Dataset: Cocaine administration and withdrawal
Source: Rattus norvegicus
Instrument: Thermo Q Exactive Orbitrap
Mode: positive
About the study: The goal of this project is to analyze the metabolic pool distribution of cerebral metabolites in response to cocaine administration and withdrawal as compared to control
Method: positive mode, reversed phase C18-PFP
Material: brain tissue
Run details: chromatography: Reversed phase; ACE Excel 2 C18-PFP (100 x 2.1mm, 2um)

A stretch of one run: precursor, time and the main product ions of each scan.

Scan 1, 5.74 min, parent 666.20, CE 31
288.95;0.33,319.26;0.28,369.40;0.25,485.32;0.30,505.17;0.35,585.88;0.26,603.90;0.98,604.93;0.32,605.76;0.32,609.59;0.25
621.27;0.26,633.22;0.84,634.73;0.56,637.17;0.42,647.21;1.00,648.24;0.53,649.16;0.72,664.69;0.45

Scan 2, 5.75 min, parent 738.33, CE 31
216.44;0.01,217.06;0.03,288.36;0.15,289.08;1.00,359.16;0.02,360.19;0.11,360.95;0.37,431.15;0.03,431.96;0.05,432.84;0.50
503.98;0.12,504.98;0.36,575.83;0.06,576.94;0.25,648.20;0.05,649.11;0.15,720.51;0.25,721.17;0.88

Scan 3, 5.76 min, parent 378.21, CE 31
144.90;0.17,180.88;0.13,189.44;0.06,215.99;0.08,216.87;0.12,225.01;0.09,260.25;0.03,261.14;0.05,288.92;0.21,292.41;0.03
294.31;0.04,303.00;0.02,345.26;0.08,346.36;0.10,347.24;0.07,349.27;0.03,359.22;0.07,360.93;1.00

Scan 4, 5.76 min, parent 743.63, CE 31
291.71;0.09,395.32;0.10,436.22;0.24,436.98;0.10,563.70;0.12,599.70;0.10,602.10;0.14,671.48;0.09,672.79;0.10,673.58;0.10
674.67;0.09,685.59;0.11,696.11;0.10,708.47;0.14,711.66;0.20,724.97;1.00,732.92;0.15,743.55;0.26

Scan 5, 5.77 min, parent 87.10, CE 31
55.14;1.00,57.13;0.09,69.08;0.51,87.16;0.01

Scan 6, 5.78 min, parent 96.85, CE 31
55.14;1.00,57.24;0.16,69.13;0.99,79.25;0.45,97.08;0.22

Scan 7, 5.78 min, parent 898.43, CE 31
337.41;0.01,339.43;0.01,551.57;0.01,575.49;0.01,599.51;0.46,601.47;0.51,603.54;0.05,755.42;0.01,863.64;0.10,881.62;1.00

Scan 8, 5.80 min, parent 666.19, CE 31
485.30;0.19,553.25;0.26,591.89;0.20,596.77;0.32,603.54;0.50,604.90;0.58,605.81;0.27,606.83;0.26,609.38;0.48,619.77;0.21
621.03;0.18,633.52;1.00,634.64;0.86,635.55;0.52,646.96;0.37,647.67;0.44,648.64;0.32,649.44;0.39

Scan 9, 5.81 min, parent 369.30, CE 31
135.15;0.60,147.14;0.57,149.14;0.31,161.19;0.78,175.12;0.39,189.23;0.51,201.19;0.21,203.25;0.60,215.18;0.47,219.24;0.19
229.25;0.41,233.30;0.56,243.20;1.00,247.24;0.22,257.27;0.55,259.20;0.58,273.33;0.41,287.29;0.48

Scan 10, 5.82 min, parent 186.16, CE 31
110.10;0.63,111.07;0.09,123.12;0.23,125.07;0.06,126.10;0.07,139.20;0.13,140.13;0.07,141.10;0.06,149.16;0.06,151.09;0.15
153.05;0.46,154.07;0.17,155.02;0.08,157.11;0.09,159.00;0.05,167.06;0.51,168.28;0.41,169.02;1.00

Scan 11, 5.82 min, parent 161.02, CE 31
101.12;0.01,115.03;0.01,117.04;0.06,118.01;0.01,128.16;0.04,129.01;1.00,133.13;0.02,142.01;0.02,143.03;0.04,144.17;0.02

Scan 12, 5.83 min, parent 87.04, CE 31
55.11;1.00,57.18;0.09,59.07;0.02,69.14;0.72,87.19;0.02

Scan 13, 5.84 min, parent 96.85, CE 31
55.18;1.00,69.03;0.42,79.02;0.89,97.23;0.15

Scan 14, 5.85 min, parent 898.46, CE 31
337.30;0.02,339.33;0.02,525.49;0.01,551.46;0.01,599.47;0.45,601.47;0.49,603.56;0.05,625.61;0.01,769.60;0.01,863.64;0.08
879.72;0.01,881.61;1.00

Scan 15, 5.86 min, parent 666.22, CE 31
289.24;0.29,360.97;0.32,382.16;0.26,409.12;0.90,411.35;0.32,477.56;0.64,504.68;0.49,505.50;0.37,573.49;0.28,603.65;0.39
604.93;0.46,609.56;0.38,633.36;0.45,634.37;0.30,636.81;0.45,638.56;0.40,648.05;1.00,649.09;0.79

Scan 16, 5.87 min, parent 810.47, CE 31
288.24;0.09,289.00;1.00,360.09;0.17,360.95;0.29,432.14;0.14,432.91;0.51,504.78;0.57,575.66;0.05,576.46;0.10,577.15;0.19
648.63;0.08,649.24;0.12,719.63;0.05,720.83;0.17,777.92;0.06,791.34;0.08,792.36;0.10,793.22;0.96

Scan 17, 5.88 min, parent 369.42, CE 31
135.11;0.54,147.08;0.56,149.13;0.35,161.18;0.69,163.10;0.21,175.21;0.46,189.12;0.55,203.25;0.58,215.20;0.46,217.16;0.26
219.31;0.27,229.31;0.31,233.29;0.55,243.28;1.00,257.33;0.57,259.35;0.50,273.24;0.38,287.26;0.63

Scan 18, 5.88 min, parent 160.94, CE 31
101.15;0.01,114.18;0.01,117.12;0.04,119.05;0.01,128.13;0.04,129.04;1.00,133.21;0.01,142.06;0.02,143.11;0.04,144.23;0.02

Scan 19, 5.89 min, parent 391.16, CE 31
149.09;1.00,167.00;0.16,260.40;0.04,278.53;0.09,279.24;0.10,292.99;0.03,305.29;0.03,306.49;0.07,327.98;0.04,334.32;0.05
340.53;0.04,347.35;0.08,359.06;0.11,360.29;0.07,372.20;0.03,373.22;0.06,374.07;0.05,374.89;0.04

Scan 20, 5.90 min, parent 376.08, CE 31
359.06;1.00

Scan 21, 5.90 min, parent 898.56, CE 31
317.23;0.01,337.39;0.01,339.33;0.02,525.56;0.01,551.44;0.02,575.44;0.01,599.52;0.44,601.47;0.45,603.54;0.04,863.71;0.10
881.60;1.00

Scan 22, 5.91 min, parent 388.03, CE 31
255.23;0.17,296.46;0.31,326.24;0.18,327.01;0.25,339.05;0.13,341.25;0.19,343.19;0.12,345.15;0.16,355.09;0.40,356.09;0.26
357.10;0.33,359.15;1.00,361.13;0.14,369.23;0.42,370.55;0.53,371.20;0.80,373.02;0.16,381.40;0.12

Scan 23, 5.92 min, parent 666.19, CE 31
308.39;0.33,382.83;0.24,399.50;0.23,505.09;0.38,577.33;0.24,602.28;0.27,603.64;0.53,604.64;0.52,606.46;0.24,621.16;0.24
622.55;0.23,632.87;0.22,634.78;0.41,635.59;0.29,646.99;0.30,647.78;1.00,648.94;0.90,649.68;0.31

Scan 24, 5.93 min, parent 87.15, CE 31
55.08;1.00,57.14;0.08,69.08;0.61,87.14;0.03

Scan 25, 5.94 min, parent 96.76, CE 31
55.12;0.12,67.17;0.44,68.39;0.26,69.15;0.83,79.19;1.00,97.12;0.73

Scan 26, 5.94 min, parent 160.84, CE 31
101.14;0.02,113.91;0.02,115.05;0.02,117.16;0.07,118.13;0.01,119.03;0.01,128.00;0.06,129.03;1.00,132.08;0.01,133.10;0.02
142.08;0.03,143.03;0.11,144.08;0.02

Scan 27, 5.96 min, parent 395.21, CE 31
153.08;1.00,264.21;0.07,264.89;0.21

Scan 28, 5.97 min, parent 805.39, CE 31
479.46;0.44,603.79;0.23,644.48;0.23,693.99;0.38,743.57;0.25,745.08;0.22,747.39;0.51,757.91;0.23,761.57;0.36,771.41;0.43
772.37;0.70,773.45;0.24,774.40;0.28,776.04;0.39,781.07;0.41,785.65;0.44,786.80;1.00,803.65;0.66

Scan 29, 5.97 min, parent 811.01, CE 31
417.31;1.00

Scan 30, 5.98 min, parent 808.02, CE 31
413.28;0.29,569.38;0.31,609.51;0.67,612.07;0.29,628.67;0.48,655.48;0.69,656.41;1.00,672.14;0.32,675.47;0.42,699.07;0.28
733.68;0.38,735.39;0.48,744.45;0.31,761.10;0.62,783.46;0.61,786.81;0.34,788.50;0.55,790.00;0.39
